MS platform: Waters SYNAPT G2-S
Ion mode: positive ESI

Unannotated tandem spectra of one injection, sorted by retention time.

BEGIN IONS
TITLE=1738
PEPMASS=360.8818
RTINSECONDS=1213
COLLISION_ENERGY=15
144.9313 43
152.0613 67
159.8967 100
161.0213 54
211.8510 61
215.8674 67
216.8715 81
218.8199 54
224.9171 52
248.9093 52
250.8126 48
256.8408 65
256.8527 74
266.8894 48
288.7884 43
325.7508 54
326.3471 43
344.8635 44
END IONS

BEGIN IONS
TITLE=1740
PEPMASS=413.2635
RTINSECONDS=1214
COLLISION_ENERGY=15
170.1129 46
193.8615 32
254.8321 27
257.9923 28
264.7636 32
265.8083 30
266.8002 32
267.8045 42
278.9835 41
279.8356 29
282.8751 33
327.8024 100
340.8293 27
351.7720 27
354.7674 56
380.7953 33
401.7700 35
413.2639 27
END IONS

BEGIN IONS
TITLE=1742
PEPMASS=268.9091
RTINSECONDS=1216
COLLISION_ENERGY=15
120.9663 35
132.9052 35
180.9153 41
192.8676 69
192.8750 40
207.8503 24
208.9066 24
209.8727 100
210.8819 22
211.8828 30
212.1518 22
219.8961 25
235.8642 24
247.8987 22
265.2709 59
END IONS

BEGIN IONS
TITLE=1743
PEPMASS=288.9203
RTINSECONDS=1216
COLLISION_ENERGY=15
128.8689 38
130.8548 27
133.0540 61
136.0635 100
146.8859 31
150.9073 30
154.8959 26
172.8625 29
177.8722 32
206.8994 33
209.8763 36
211.8723 47
212.8699 64
220.1560 53
229.9002 30
231.8362 30
232.8296 31
248.1523 30
END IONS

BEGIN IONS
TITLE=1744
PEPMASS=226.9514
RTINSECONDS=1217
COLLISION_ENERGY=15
108.0218 63
111.9812 79
149.9049 100
156.8908 88
194.9131 59
END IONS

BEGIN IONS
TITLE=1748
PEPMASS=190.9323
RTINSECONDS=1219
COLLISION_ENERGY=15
132.9028 44
134.9007 34
150.9168 63
168.9263 100
END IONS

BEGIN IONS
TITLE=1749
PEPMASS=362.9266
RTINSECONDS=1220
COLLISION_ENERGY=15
121.0750 56
133.9150 43
180.8936 59
186.8708 44
201.8100 46
207.8777 43
208.8576 39
214.0452 48
249.8363 48
257.8445 43
262.8737 91
273.7921 39
286.7919 61
289.8378 100
294.2982 39
311.9713 41
320.7927 43
359.0916 41
END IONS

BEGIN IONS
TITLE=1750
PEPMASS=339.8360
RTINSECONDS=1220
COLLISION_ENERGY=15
123.9445 19
128.9125 19
171.8588 18
189.8736 42
190.8433 20
191.8449 19
204.8302 41
204.8387 24
206.8202 17
206.8469 30
206.8987 100
207.8549 19
253.8004 19
254.8309 22
254.8426 19
280.8308 25
282.8845 20
305.7415 25
END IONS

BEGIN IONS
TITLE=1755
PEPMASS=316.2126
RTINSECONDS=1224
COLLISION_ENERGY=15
118.9722 73
131.9094 55
136.9877 100
155.8578 55
169.9013 55
171.0028 78
173.8728 55
190.0592 53
190.9048 63
209.8406 70
212.8351 55
233.8598 88
235.8705 60
237.8312 73
248.8012 85
260.8964 75
272.9113 63
288.7979 65
END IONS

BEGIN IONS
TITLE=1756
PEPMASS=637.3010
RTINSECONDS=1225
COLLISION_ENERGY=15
137.0465 34
201.8830 100
270.8168 44
404.7665 42
406.7656 40
446.2199 40
472.2632 44
476.7759 37
482.7740 32
503.1504 45
503.6986 32
507.5466 32
549.7474 35
553.8488 45
556.6573 42
559.1566 56
592.8801 79
598.6697 34
END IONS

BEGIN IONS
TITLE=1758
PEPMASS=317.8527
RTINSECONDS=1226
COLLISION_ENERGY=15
128.8702 40
149.0241 65
149.0698 48
150.9127 65
157.9210 100
184.8886 42
201.8661 69
204.8178 62
214.8272 54
215.8429 44
216.2643 44
217.8543 62
232.8290 44
233.8344 52
243.8821 46
255.8379 48
283.9196 42
310.9810 54
END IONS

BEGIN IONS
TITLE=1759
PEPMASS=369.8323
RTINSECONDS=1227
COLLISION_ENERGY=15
156.9924 69
187.8343 49
188.8623 46
196.9226 58
222.8806 41
226.0178 93
227.8793 49
230.8656 59
244.7930 62
263.8037 41
266.8178 44
268.9965 39
272.8466 76
287.8332 39
295.8603 51
309.7793 100
310.7938 63
314.9881 71
END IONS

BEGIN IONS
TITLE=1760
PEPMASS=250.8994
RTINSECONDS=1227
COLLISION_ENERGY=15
121.0604 33
130.8979 20
133.9100 17
144.9318 33
148.8518 27
149.8676 27
149.9039 21
150.9138 100
151.1609 21
155.8792 18
158.8854 29
161.9016 38
164.9358 40
184.9356 35
185.8820 23
190.8716 27
213.1291 21
242.9062 43
END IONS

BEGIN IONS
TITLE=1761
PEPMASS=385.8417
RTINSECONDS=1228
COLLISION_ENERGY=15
160.9257 43
178.9380 23
189.8704 28
191.8480 30
216.8298 24
232.8779 27
234.9548 32
255.2824 27
265.8060 33
280.8348 24
281.8093 32
310.8275 100
313.7962 52
327.8132 50
328.7595 36
329.7939 61
341.8293 38
344.7650 28
END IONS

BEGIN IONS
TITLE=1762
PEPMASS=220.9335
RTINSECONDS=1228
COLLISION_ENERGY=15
114.9078 33
132.9040 100
134.9054 33
134.9210 44
139.9048 29
151.9220 84
153.0548 45
165.0667 26
178.9145 46
180.2343 29
181.0667 57
188.8658 41
END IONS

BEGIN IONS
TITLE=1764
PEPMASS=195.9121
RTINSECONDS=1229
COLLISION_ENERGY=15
122.9438 61
133.0283 72
136.8960 68
156.8882 100
162.1032 94
END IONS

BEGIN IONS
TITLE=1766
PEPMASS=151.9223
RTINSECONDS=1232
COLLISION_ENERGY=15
136.1691 100
END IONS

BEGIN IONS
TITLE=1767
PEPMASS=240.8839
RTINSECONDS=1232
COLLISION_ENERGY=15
154.9996 36
174.8704 100
224.8752 72
END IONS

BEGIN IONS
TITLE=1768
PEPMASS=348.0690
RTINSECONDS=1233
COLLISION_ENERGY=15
136.0605 48
136.0653 27
156.8885 19
202.8446 20
204.8303 40
204.8341 73
219.7756 36
220.8261 18
248.8257 74
249.8363 100
250.8323 24
264.8354 17
264.8595 17
266.8360 58
267.8503 28
290.8254 21
305.8556 19
312.8377 30
END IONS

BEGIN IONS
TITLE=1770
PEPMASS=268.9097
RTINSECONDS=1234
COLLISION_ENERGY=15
132.9076 61
136.9029 22
140.9631 30
154.8634 33
156.9248 19
192.0448 30
192.8681 100
193.8725 27
194.8779 20
210.9009 20
215.0917 26
219.0154 20
227.1205 38
227.8866 23
228.8929 35
230.8825 26
234.9804 26
240.1726 38
END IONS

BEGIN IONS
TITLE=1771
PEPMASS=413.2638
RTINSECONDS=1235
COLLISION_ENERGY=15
114.8771 84
134.8965 52
141.0736 54
172.9944 39
263.1429 40
265.7930 44
265.8087 46
267.8033 43
267.8436 40
280.7726 49
287.8944 44
289.8609 43
307.7971 41
310.8144 76
350.7618 49
354.8033 100
355.7678 36
355.7977 53
END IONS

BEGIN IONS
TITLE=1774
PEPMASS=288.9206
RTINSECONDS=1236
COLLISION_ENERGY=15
128.8692 59
138.9154 50
144.8691 50
157.8927 56
161.2094 59
167.8934 41
172.8642 78
178.9102 57
182.8522 74
190.8255 41
200.8784 43
211.8792 52
212.8192 52
212.8367 59
212.8734 57
229.8671 43
229.8843 100
271.9066 44
END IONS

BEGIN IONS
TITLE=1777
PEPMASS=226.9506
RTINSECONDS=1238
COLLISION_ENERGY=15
116.9213 63
140.8940 51
140.9133 51
149.9025 20
149.9067 100
150.1887 56
150.9117 45
151.8647 54
151.9199 48
156.8690 63
156.8936 63
169.9156 92
184.9472 48
189.0685 78
211.1327 54
216.0880 45
END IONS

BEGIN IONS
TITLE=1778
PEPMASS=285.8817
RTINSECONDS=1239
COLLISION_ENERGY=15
178.8853 17
186.8952 8
192.8665 10
208.8832 9
209.8743 100
209.8796 22
210.8711 36
210.8847 28
211.8746 14
211.8987 8
212.8668 12
226.8977 10
227.8771 7
227.8830 15
227.8909 11
229.8836 7
251.2545 8
266.7466 13
END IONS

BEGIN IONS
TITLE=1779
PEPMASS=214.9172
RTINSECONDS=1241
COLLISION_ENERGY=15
116.8848 42
119.0626 100
132.9052 55
END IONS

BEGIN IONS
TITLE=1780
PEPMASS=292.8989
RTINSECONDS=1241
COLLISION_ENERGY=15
132.9058 31
138.9153 31
153.0677 26
172.8655 25
180.0872 42
185.0462 31
186.8980 40
188.8365 38
193.8939 29
206.9032 48
209.8766 100
211.8852 38
211.8923 29
233.1793 39
250.8428 29
255.8593 35
258.8952 27
277.9073 32
END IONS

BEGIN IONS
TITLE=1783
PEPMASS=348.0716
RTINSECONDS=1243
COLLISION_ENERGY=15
112.8962 25
136.0631 52
156.8870 46
181.0921 31
204.8329 90
204.8375 63
222.8457 27
234.8391 28
238.7906 25
248.8259 52
249.8333 68
250.8236 37
266.8352 100
267.8418 27
268.8436 38
277.3041 31
292.8004 27
307.8515 38
END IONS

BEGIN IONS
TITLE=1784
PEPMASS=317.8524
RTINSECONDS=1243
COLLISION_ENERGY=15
133.0641 66
133.0721 39
170.8727 42
180.9697 71
191.8245 100
212.8415 66
212.8681 82
215.8255 92
220.8662 37
225.2581 82
231.8629 52
232.1732 58
235.9406 61
236.8614 47
238.8736 53
277.8284 47
279.0501 37
285.8268 42
END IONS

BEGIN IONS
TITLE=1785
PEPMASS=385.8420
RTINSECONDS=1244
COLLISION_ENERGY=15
186.8869 72
229.8743 49
251.8301 88
252.8751 67
256.8431 58
257.8174 72
264.7957 64
267.8114 100
272.8515 49
279.8473 83
283.1240 76
291.8588 50
297.7876 52
304.3466 63
311.8078 47
326.7959 100
338.7892 52
369.8253 62
END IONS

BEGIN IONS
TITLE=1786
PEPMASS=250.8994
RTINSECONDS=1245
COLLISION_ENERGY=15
118.1075 23
120.9542 44
132.9062 100
140.9147 48
148.0776 34
149.9085 52
167.9159 37
167.9384 32
168.9284 42
173.9160 30
190.9198 48
192.8786 37
END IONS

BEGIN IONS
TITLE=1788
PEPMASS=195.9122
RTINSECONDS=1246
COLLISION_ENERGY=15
132.9289 48
136.1806 100
138.9676 65
154.9012 61
190.9409 87
192.0840 84
END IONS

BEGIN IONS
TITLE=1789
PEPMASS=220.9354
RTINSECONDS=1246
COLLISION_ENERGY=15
112.9213 29
116.9048 17
120.9564 30
132.9041 100
133.9102 45
133.9145 99
135.9011 18
150.9125 28
153.9076 22
167.9183 23
168.9242 17
END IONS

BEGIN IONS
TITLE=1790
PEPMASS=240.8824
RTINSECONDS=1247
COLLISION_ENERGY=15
120.9542 56
140.9566 34
149.9036 34
151.9229 100
154.0672 46
155.8577 54
176.9598 34
181.0973 41
186.0766 46
198.9285 41
200.8503 39
223.0042 95
224.0916 56
END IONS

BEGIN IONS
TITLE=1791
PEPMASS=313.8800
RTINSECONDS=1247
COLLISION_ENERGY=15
114.9555 59
188.2192 93
189.8491 54
190.8369 100
193.8694 61
204.8901 52
209.8738 77
209.8817 66
210.8786 52
211.9059 54
223.1473 76
224.9302 87
245.0952 70
251.8474 61
253.8631 54
265.8722 59
273.8856 54
278.8481 57
END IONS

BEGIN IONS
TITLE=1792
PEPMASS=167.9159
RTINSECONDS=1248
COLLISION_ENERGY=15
134.9411 100
141.9692 92
END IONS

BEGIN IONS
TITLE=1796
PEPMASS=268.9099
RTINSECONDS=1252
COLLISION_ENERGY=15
112.9013 42
160.9161 53
161.9155 100
166.9148 67
171.8584 96
180.9221 47
181.9172 51
192.8664 87
193.8664 44
206.9919 65
208.8647 51
209.8778 82
210.8743 53
211.8183 76
211.8860 62
224.9145 42
225.8883 44
227.8769 53
END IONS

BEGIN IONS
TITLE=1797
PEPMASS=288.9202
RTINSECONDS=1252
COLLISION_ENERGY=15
128.0919 60
137.8742 32
141.0667 61
162.9270 72
171.8597 49
172.8640 41
173.8687 41
186.9036 49
187.8850 46
194.8628 32
206.9019 37
209.8763 34
211.8504 37
211.8658 31
212.8733 100
213.8752 74
230.9121 51
238.8737 34
END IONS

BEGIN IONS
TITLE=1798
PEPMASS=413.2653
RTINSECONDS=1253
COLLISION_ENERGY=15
143.1439 60
164.9293 62
207.8805 52
232.7874 64
241.2100 52
245.8571 54
249.8329 50
264.8004 50
281.8105 54
283.8118 100
304.7805 58
318.7604 80
349.7823 72
355.7913 52
356.8112 60
361.7867 66
379.7821 90
413.2680 62
END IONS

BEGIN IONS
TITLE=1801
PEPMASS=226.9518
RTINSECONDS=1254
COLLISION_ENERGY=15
123.0567 100
127.0315 38
132.9015 45
132.9079 40
140.8914 38
144.9257 35
150.9130 56
150.9178 45
152.9007 44
167.8697 73
170.1014 75
178.8738 48
222.2310 85
END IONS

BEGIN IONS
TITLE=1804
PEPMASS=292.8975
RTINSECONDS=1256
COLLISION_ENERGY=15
124.1055 50
142.9162 99
166.8690 62
175.8750 52
202.2411 66
209.8738 100
217.8834 56
218.8228 55
221.2118 47
232.8309 89
232.8607 60
234.8371 83
246.1194 47
254.8231 58
255.8769 78
258.8960 47
260.9044 70
270.1974 68
END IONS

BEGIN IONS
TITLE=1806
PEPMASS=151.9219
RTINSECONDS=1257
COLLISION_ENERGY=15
118.4817 83
118.7398 74
129.5156 93
142.8008 79
143.0050 100
END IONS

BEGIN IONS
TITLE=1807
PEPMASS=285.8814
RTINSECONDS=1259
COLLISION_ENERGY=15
118.9216 5
122.9109 6
150.9174 11
154.0757 7
160.8938 6
165.0562 6
166.0135 7
192.8521 6
194.0246 6
194.8718 6
197.0582 6
209.8725 100
213.0328 6
227.8833 11
229.8770 7
233.0930 6
245.8978 9
246.8976 6
END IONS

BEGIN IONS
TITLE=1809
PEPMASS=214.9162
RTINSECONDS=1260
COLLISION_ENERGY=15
140.9188 100
148.9388 71
201.0748 76
END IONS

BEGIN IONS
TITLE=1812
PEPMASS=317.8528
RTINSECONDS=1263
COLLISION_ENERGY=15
118.9278 95
128.0598 62
144.8634 58
173.8669 100
175.8542 45
188.9138 62
189.2090 50
215.8298 85
215.8588 70
218.9045 75
224.0885 70
227.8478 90
228.8568 60
238.8467 52
254.8739 98
268.8674 70
279.8907 58
307.7863 92
END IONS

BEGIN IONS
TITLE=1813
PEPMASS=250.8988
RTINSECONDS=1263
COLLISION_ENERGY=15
131.0687 67
133.9128 61
136.9328 41
143.9602 47
148.9078 59
149.9054 100
150.9127 71
155.9288 50
161.9244 33
166.0751 29
171.8585 52
178.9098 44
179.9183 54
186.9108 31
187.1673 31
191.8602 39
210.1308 33
212.9210 31
END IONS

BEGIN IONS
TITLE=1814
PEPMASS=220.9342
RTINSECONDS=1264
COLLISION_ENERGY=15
120.9503 60
126.0094 35
132.9040 42
133.9028 35
133.9100 95
134.9219 35
146.0649 49
151.9164 37
157.8985 81
167.1075 47
174.1091 60
178.0736 100
183.2033 44
END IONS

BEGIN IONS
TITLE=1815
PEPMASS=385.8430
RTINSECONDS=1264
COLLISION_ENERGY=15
140.9166 50
156.8882 59
180.8934 56
190.8956 56
204.8941 72
206.8238 67
208.9749 59
248.8804 48
254.8460 100
256.8520 72
257.8518 59
264.7953 52
271.9832 50
291.8325 48
309.7926 74
328.7972 46
337.8090 50
368.8284 46
END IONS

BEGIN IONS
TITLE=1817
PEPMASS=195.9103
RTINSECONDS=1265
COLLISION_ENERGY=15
104.9566 51
125.0162 42
132.9033 34
150.9154 100
151.9185 51
161.8140 55
162.9103 40
164.1354 30
176.8813 49
191.0291 66
191.9332 57
END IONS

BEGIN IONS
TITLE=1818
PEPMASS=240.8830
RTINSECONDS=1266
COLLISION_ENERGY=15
100.0948 73
120.9533 50
122.9476 97
132.9027 78
132.9077 99
154.1259 60
157.8773 70
168.1022 80
170.9099 93
172.8579 70
172.9081 50
174.8626 50
178.9039 100
190.2221 90
198.9356 77
207.0559 83
208.9781 80
226.9079 50
END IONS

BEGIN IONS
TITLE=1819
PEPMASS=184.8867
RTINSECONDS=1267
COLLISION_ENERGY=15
149.9057 100
149.9107 48
END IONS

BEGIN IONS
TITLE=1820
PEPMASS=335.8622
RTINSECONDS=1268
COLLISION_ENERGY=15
120.9983 46
125.0979 100
136.0633 59
157.8962 50
188.8388 78
204.8328 82
206.8384 41
206.8992 41
207.1000 74
209.8537 46
216.9369 46
244.0056 59
248.8831 43
251.0131 48
260.8055 43
275.8503 50
276.8421 61
317.0878 65
END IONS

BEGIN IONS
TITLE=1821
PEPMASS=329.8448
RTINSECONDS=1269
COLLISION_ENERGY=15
140.9167 32
152.9034 27
199.8298 40
206.9372 27
211.9970 31
218.9521 31
232.8304 60
240.8710 36
249.8363 56
250.8388 100
253.8685 30
254.3161 36
267.0466 39
270.8457 59
283.8386 48
287.8343 30
287.8588 26
293.1943 31
END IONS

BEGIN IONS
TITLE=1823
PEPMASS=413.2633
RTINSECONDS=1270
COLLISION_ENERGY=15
128.8967 38
149.0398 45
181.1021 41
195.8745 38
200.8868 38
229.8837 39
240.8766 38
250.8338 73
250.9187 61
252.7744 54
265.8104 39
273.8104 46
283.8185 100
292.7906 54
355.8006 38
367.8394 80
369.7661 44
409.2639 38
END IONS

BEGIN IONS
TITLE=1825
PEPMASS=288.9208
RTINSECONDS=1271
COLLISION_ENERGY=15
115.8774 44
127.8660 27
132.9057 29
172.8235 33
178.9000 19
192.8691 25
194.8674 29
209.8727 56
210.8704 46
211.8669 24
211.9019 26
212.0407 19
212.8703 100
224.8802 52
228.8819 50
229.8777 27
230.8809 42
271.9619 28
END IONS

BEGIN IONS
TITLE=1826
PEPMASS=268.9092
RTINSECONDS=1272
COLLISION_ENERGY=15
132.9008 43
133.9125 30
150.9129 45
153.8672 74
166.9292 57
182.9390 29
192.8367 52
192.8696 30
206.9037 63
209.8739 100
210.0950 42
210.8782 29
211.9002 34
212.8872 45
227.9197 32
228.8940 38
230.8909 46
243.9278 51
END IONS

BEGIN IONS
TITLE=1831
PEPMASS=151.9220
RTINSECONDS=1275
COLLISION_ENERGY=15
106.9736 100
END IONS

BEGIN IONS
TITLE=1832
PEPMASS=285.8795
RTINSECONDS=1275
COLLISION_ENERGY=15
140.9139 4
185.8749 6
192.8714 14
194.8719 5
206.8326 3
208.8650 4
209.8683 22
209.8741 100
210.2257 3
210.8750 14
211.8661 5
214.8806 4
215.8330 3
218.8360 11
227.8839 7
240.8472 3
250.8288 4
250.8954 11
END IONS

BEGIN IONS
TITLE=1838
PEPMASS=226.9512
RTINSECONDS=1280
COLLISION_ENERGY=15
132.9047 15
134.9135 14
148.0669 48
150.9131 37
156.0807 14
168.0718 100
173.0810 15
END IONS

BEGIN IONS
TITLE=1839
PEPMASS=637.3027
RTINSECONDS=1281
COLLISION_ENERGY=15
133.0665 70
136.0653 100
214.8824 89
364.7818 55
398.7389 82
418.7481 50
434.7454 45
460.7881 45
484.7218 55
492.7762 64
495.2359 64
514.7232 59
524.0520 50
535.6730 77
540.2280 45
560.6763 70
568.7356 84
590.1944 50
END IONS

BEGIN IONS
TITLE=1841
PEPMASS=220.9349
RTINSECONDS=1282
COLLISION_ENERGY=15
100.0542 98
113.1079 100
115.0540 35
131.9144 44
132.9048 100
133.9150 58
136.9185 37
188.0054 35
204.8792 47
207.9248 33
END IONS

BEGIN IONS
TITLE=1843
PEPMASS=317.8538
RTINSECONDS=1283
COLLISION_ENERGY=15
132.9879 48
136.0630 48
162.9268 46
171.8577 100
173.9769 40
185.8385 38
187.0531 46
187.1280 75
215.8302 40
216.8329 52
216.8586 62
216.8742 44
229.8641 40
232.8257 38
250.8305 92
284.8560 40
300.8955 40
307.7932 38
END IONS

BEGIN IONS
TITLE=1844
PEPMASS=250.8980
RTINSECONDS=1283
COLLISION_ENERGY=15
102.0878 26
116.9320 20
128.9000 23
132.9038 100
136.0591 19
150.9164 27
151.8674 54
163.0564 25
171.8614 33
176.9751 38
177.9541 28
186.8767 20
191.0444 25
192.9409 20
193.9121 44
197.0146 21
199.9267 33
208.9171 25
END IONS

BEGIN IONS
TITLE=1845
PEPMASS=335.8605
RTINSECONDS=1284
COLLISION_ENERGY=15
164.9506 44
171.8554 43
186.8325 39
188.8629 42
189.8342 36
203.8340 42
204.8342 47
205.8382 65
206.9019 100
207.8792 39
223.8462 30
235.8401 40
255.8484 47
261.8544 35
276.8213 31
292.9066 42
313.1628 45
321.2252 48
END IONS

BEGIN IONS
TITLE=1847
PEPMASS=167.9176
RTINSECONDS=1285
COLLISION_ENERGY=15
116.9332 46
125.0120 34
132.9154 100
END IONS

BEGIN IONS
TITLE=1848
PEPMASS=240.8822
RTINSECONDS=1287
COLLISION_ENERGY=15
141.9170 56
158.0702 75
193.0516 78
197.0808 100
223.8628 72
END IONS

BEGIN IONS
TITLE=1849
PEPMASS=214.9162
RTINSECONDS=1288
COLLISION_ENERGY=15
149.1378 100
END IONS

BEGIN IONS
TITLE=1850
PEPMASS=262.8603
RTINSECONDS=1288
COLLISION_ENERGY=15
133.9064 80
136.9506 34
168.9249 46
172.8891 100
177.9642 39
186.8462 49
192.8755 66
200.8839 46
203.8667 46
205.8537 100
205.8766 39
209.8740 34
209.8795 59
225.8866 34
228.8856 34
234.1145 44
250.8204 51
END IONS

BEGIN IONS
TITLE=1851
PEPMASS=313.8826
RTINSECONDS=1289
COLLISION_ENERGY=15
125.9440 38
130.0709 100
160.1101 54
162.9460 40
168.0263 36
174.8793 80
180.8873 47
182.8987 36
184.8869 55
189.8273 85
189.8703 58
207.8424 42
212.8693 40
217.8541 47
223.8988 51
232.8691 44
254.8297 38
299.8316 44
END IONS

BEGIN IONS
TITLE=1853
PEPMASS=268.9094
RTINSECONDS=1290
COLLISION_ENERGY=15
113.9636 35
116.9446 35
130.9522 44
134.8748 53
143.0622 44
182.9330 44
189.8770 42
192.8710 100
204.8966 36
205.0389 35
206.9042 40
209.8736 95
210.8881 51
211.8796 67
212.8682 78
220.8810 44
227.1809 47
233.8538 58
END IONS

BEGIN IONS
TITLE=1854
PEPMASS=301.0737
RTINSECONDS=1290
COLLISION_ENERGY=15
117.1412 67
134.8956 64
138.9348 83
139.8623 61
144.8647 92
156.8881 64
172.8653 61
174.9023 100
185.0408 67
185.9099 75
192.0448 58
195.8561 83
209.8784 89
212.8892 67
221.7845 89
237.8795 64
284.8740 81
301.0727 86
END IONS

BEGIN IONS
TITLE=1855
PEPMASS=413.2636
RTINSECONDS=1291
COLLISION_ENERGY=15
156.8049 39
196.8528 48
212.8317 37
237.2249 42
246.8167 35
264.7974 100
265.8101 39
267.8474 37
276.7655 35
287.7944 59
289.7678 34
301.1430 55
311.1102 40
326.7984 56
340.7632 41
355.8087 54
380.1595 39
413.2662 38
END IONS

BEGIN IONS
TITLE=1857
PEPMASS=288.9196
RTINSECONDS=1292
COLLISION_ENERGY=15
137.0658 40
143.1264 40
157.8692 43
182.8802 51
187.8819 72
190.8983 43
202.8914 100
204.9170 91
210.8731 94
214.1354 51
214.8844 66
226.8969 74
246.8793 49
247.8835 43
250.9311 96
258.8987 45
270.8998 49
272.8688 42
END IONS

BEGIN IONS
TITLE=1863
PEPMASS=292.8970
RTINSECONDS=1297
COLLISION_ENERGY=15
110.0607 77
116.9330 28
155.8823 57
168.8915 39
179.8553 68
183.8031 26
197.2384 26
206.9017 27
207.8772 45
209.8716 100
210.2499 49
210.8815 85
210.8879 28
211.8875 26
248.8773 60
258.8988 44
260.8364 38
276.9148 28
END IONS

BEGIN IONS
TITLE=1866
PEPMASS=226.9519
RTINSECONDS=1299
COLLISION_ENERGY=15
132.9048 100
138.8917 67
140.8703 69
148.9078 56
149.9028 44
167.9134 27
167.9181 76
176.8943 50
END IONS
